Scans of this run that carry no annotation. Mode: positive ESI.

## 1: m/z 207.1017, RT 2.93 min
107.050   16,
133.065   6,
147.044   23,
151.039   46,
161.096   100,
189.091   56,
207.102   45

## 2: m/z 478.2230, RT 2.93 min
83.050   20,
93.071   28,
95.050   24,
119.086   68,
131.086   21,
145.101   49,
147.081   31,
161.060   20,
173.096   38,
175.076   36,
183.117   21,
190.087   20,
201.055   34,
201.091   100,
201.128   22,
216.066   52,
218.082   85,
242.081   31,
244.061   63,
244.097   24,
254.081   23,
256.097   61,
268.097   25,
270.113   27,
282.113   56,
283.121   37,
296.129   23,
305.117   20,
319.131   21,
355.171   20,
373.180   34,
383.163   21,
400.191   37,
401.175   25,
428.186   34,
460.212   86

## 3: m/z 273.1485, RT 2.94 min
131.049   34,
157.101   6,
171.081   14,
173.096   36,
175.039   100,
185.096   51,
187.076   20,
213.091   19,
227.143   20,
231.102   6,
255.138   7

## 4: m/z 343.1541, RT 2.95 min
69.034   6,
135.044   15,
153.055   47,
191.107   100

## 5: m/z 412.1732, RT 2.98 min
82.027   13,
119.085   1,
123.029   9,
136.037   1,
145.026   8,
146.034   17,
147.041   5,
151.024   10,
157.026   2,
161.021   1,
161.058   2,
174.029   2,
176.069   2,
178.011   3,
190.047   24,
204.063   18,
215.056   5,
216.063   30,
218.042   2,
232.058   10,
233.066   26,
323.126   2,
325.143   1,
328.153   3,
340.152   2,
356.183   2,
384.178   6,
394.161   1,
412.173   100

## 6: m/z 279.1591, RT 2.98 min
57.071   8,
67.055   5,
71.086   5,
81.071   7,
93.070   5,
95.086   6,
119.086   5,
127.039   14,
139.039   100,
149.023   41,
153.054   5,
165.055   25,
177.127   4,
179.070   6,
209.117   10,
219.101   7,
279.159   40

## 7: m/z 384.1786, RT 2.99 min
227.107   16,
281.151   14,
282.113   28,
297.146   12,
299.162   6,
325.141   100

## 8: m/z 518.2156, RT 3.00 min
256.057   4,
277.070   4,
278.079   4,
284.053   11,
306.073   8,
321.097   50,
322.105   8,
324.084   29,
338.099   5,
339.108   53,
500.204   100,
518.216   44

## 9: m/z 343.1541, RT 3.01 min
69.034   6,
135.044   14,
153.055   47,
191.107   100

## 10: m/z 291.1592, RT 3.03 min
107.050   6,
131.049   46,
171.081   10,
173.096   30,
175.039   100,
185.096   53,
187.076   24,
187.112   6,
201.091   12,
201.127   4,
213.091   41,
227.143   21,
231.102   26,
255.138   18,
273.148   5

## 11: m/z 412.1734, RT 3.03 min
52.017   2,
65.977   9,
70.066   2,
75.955   2,
82.027   17,
99.951   1,
119.075   2,
119.085   2,
123.029   8,
145.026   8,
146.034   13,
147.041   5,
151.024   8,
157.026   3,
161.021   2,
178.011   2,
190.048   27,
200.068   2,
204.063   23,
215.055   2,
216.063   36,
217.066   2,
232.058   8,
233.066   19,
286.036   2,
340.153   2,
341.137   2,
356.184   2,
384.178   9,
394.164   2,
412.173   100

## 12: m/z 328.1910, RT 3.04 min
57.034   8,
96.045   5,
98.061   5,
113.097   11,
119.086   8,
124.040   9,
126.055   13,
144.066   8,
145.065   5,
145.101   25,
147.081   23,
149.096   5,
154.087   7,
155.086   8,
156.102   25,
158.073   8,
168.103   5,
173.096   100,
175.112   26,
183.117   9,
203.143   5,
211.112   12,
310.180   5

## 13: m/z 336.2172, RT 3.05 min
86.978   5,
131.049   28,
169.112   5,
173.096   9,
175.039   51,
185.096   21,
187.076   12,
213.090   45,
227.143   24,
231.102   100,
255.138   58,
273.149   73

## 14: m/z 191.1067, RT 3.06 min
121.065   27,
133.065   4,
135.044   89,
145.065   8,
149.060   5,
173.096   4,
191.107   100

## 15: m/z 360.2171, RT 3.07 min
55.055   8,
57.034   13,
83.050   6,
93.071   6,
96.045   13,
98.061   4,
105.070   6,
113.097   15,
117.070   4,
119.086   17,
125.096   6,
126.055   13,
144.066   11,
145.065   5,
145.101   62,
147.081   21,
149.096   6,
155.086   7,
156.102   31,
158.073   6,
168.102   5,
173.096   100,
175.112   11,
178.123   12,
183.117   22,
185.132   6,
192.102   4,
201.127   7,
203.143   5,
211.112   18,
213.128   7,
229.122   4,
282.185   5,
310.180   5

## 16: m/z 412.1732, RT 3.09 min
82.027   13,
123.029   9,
145.026   10,
146.034   10,
147.042   5,
150.016   2,
151.024   10,
157.026   3,
161.021   3,
163.037   2,
167.059   2,
178.012   3,
190.048   20,
204.063   18,
215.055   2,
216.063   35,
232.058   9,
233.066   26,
323.126   3,
340.151   2,
384.178   3,
394.161   2,
412.173   100

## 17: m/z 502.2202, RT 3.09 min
198.052   8,
212.069   6,
240.063   33,
241.071   5,
268.058   26,
280.095   8,
295.119   7,
305.103   15,
306.111   10,
308.090   24,
322.106   9,
323.113   100,
502.220   80

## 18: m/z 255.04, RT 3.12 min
147.080   19,
161.096   20,
176.120   27,
198.975   100

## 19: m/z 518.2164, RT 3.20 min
70.890   5,
93.070   5,
102.092   5,
134.944   5,
135.117   7,
165.089   7,
172.036   7,
217.072   5,
224.100   5,
232.059   43,
256.058   22,
257.065   27,
278.079   19,
284.054   36,
306.073   21,
321.098   51,
322.107   7,
324.084   71,
338.098   10,
339.107   93,
391.186   6,
443.655   5,
472.209   8,
475.211   10,
500.204   100,
518.216   99

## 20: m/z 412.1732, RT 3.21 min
51.075   4,
82.027   6,
95.086   3,
123.029   5,
136.984   6,
145.026   6,
146.034   8,
174.184   4,
178.011   53,
190.046   13,
204.063   7,
216.063   23,
232.058   7,
233.066   14,
257.151   7,
321.108   5,
352.152   30,
371.148   26,
412.169   100

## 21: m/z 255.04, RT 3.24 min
147.080   49,
161.096   13,
176.120   24,
198.975   100

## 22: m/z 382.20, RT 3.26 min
120.042   66,
121.050   7,
188.068   31,
203.092   100,
382.199   81

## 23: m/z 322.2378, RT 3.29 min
81.057   4,
147.080   9,
157.064   29,
161.096   26,
184.104   6,
189.128   22,
199.112   7,
203.180   7,
205.123   24,
217.122   100,
227.143   6,
231.174   71,
259.169   96,
283.031   7,
299.062   37

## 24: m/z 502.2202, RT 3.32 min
240.062   11,
241.071   9,
268.058   25,
295.118   6,
305.102   14,
306.110   11,
308.089   48,
322.105   8,
323.113   100,
502.220   77

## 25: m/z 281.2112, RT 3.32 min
55.055   14,
57.071   21,
67.055   20,
69.071   31,
71.086   21,
81.071   49,
83.086   24,
93.071   27,
95.086   100,
97.102   14,
99.081   11,
105.070   16,
107.086   79,
109.102   73,
111.081   13,
119.086   29,
121.101   37,
123.080   10,
123.117   13,
125.097   10,
133.101   47,
135.080   12,
137.096   34,
147.117   31,
149.096   30,
149.133   62,
159.117   36,
161.096   37,
161.132   17,
163.112   15,
175.112   28,
177.127   17,
203.179   20,
213.164   11,
231.174   22,
249.184   24

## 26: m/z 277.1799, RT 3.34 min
71.086   6,
85.065   5,
91.055   9,
93.071   6,
95.086   9,
105.070   6,
107.086   6,
109.065   7,
111.081   14,
119.049   5,
119.086   68,
121.102   5,
123.081   16,
135.080   5,
143.085   4,
145.065   11,
145.101   19,
147.081   100,
148.088   8,
155.086   6,
157.065   35,
157.101   7,
158.073   8,
161.096   24,
161.132   8,
163.075   7,
171.117   5,
173.096   49,
189.128   8,
199.112   15,
199.148   6,
203.143   6,
205.123   10,
217.122   21,
231.174   11,
259.169   5

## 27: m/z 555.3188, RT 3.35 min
69.013   4,
177.029   29,
233.092   86,
289.154   100

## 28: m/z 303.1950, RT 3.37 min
81.071   11,
83.050   11,
107.050   100,
121.065   7,
133.065   10

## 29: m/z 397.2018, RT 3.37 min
65.953   12,
123.044   8,
165.055   70,
191.107   54,
207.102   100

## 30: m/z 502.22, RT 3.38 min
240.063   8,
241.071   10,
268.058   29,
279.087   5,
295.118   7,
305.102   17,
306.110   17,
308.089   49,
322.106   10,
323.113   100,
459.213   5,
502.220   80

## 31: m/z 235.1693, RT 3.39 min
57.071   29,
123.044   2,
179.107   48,
235.169   100

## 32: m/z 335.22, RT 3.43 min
65.967   8,
65.971   15,
89.060   6,
96.938   4,
135.139   4,
153.089   27,
205.120   6,
335.220   100

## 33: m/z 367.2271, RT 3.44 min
71.086   100,
98.985   7,
99.081   61,
194.072   7,
195.080   45,
209.096   15,
213.091   8,
225.091   5,
227.106   5,
251.143   11,
269.154   33,
307.169   14

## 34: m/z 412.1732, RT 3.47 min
82.027   7,
146.034   6,
190.048   7,
204.063   12,
216.063   13,
233.066   13,
312.157   100,
412.172   61

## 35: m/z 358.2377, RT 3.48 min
66.095   7,
147.080   6,
173.096   22,
185.096   13,
186.055   32,
187.075   35,
201.090   8,
213.091   15,
227.142   7,
228.102   10,
230.117   8,
242.118   16,
246.112   100,
255.138   15,
256.133   14,
284.165   4,
286.180   34,
298.180   53,
302.174   24,
340.227   30,
358.237   55

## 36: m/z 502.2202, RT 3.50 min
245.230   5,
268.058   31,
305.103   20,
306.108   19,
308.089   58,
323.112   100,
502.220   88

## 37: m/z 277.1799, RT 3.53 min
57.071   11,
179.106   8,
235.169   100,
277.180   22

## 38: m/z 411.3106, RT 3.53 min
55.055   5,
67.055   32,
69.071   19,
71.050   6,
71.086   13,
79.055   27,
81.071   31,
83.050   6,
83.086   10,
93.070   50,
95.050   13,
95.086   10,
97.065   14,
99.081   13,
107.086   32,
109.102   66,
127.112   21,
135.117   100,
153.128   26

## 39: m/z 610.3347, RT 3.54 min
118.027   7,
137.886   6,
186.053   12,
200.068   100,
201.076   25,
202.046   7,
202.084   26,
217.072   6,
246.073   12,
262.327   6,
288.122   7,
396.178   28,
503.240   7,
610.331   44

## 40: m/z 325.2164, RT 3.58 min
55.055   13,
57.071   16,
69.071   28,
71.086   4,
157.065   43,
171.080   28,
183.080   87,
194.072   7,
195.080   69,
197.096   43,
199.075   21,
201.091   5,
208.088   5,
209.097   27,
211.076   8,
211.111   13,
213.091   7,
213.127   31,
223.111   18,
237.128   17,
238.135   6,
239.143   37,
241.122   43,
250.136   39,
251.143   100,
254.129   5,
255.137   7,
265.158   24,
269.153   8,
307.205   17,
325.216   53

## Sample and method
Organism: Penicillium sp.
Mass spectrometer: Q-Exactive Plus
Preparation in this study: Q-Exactive Plus, data-dependent MS2, positive mode.
Medium: potato dextrose broth, SPE-depleted
Method: Q-Exactive Plus, ddMS2, positive mode
Dataset: Penicillium sp SPE DepletedMedia
Tags: Penicillium
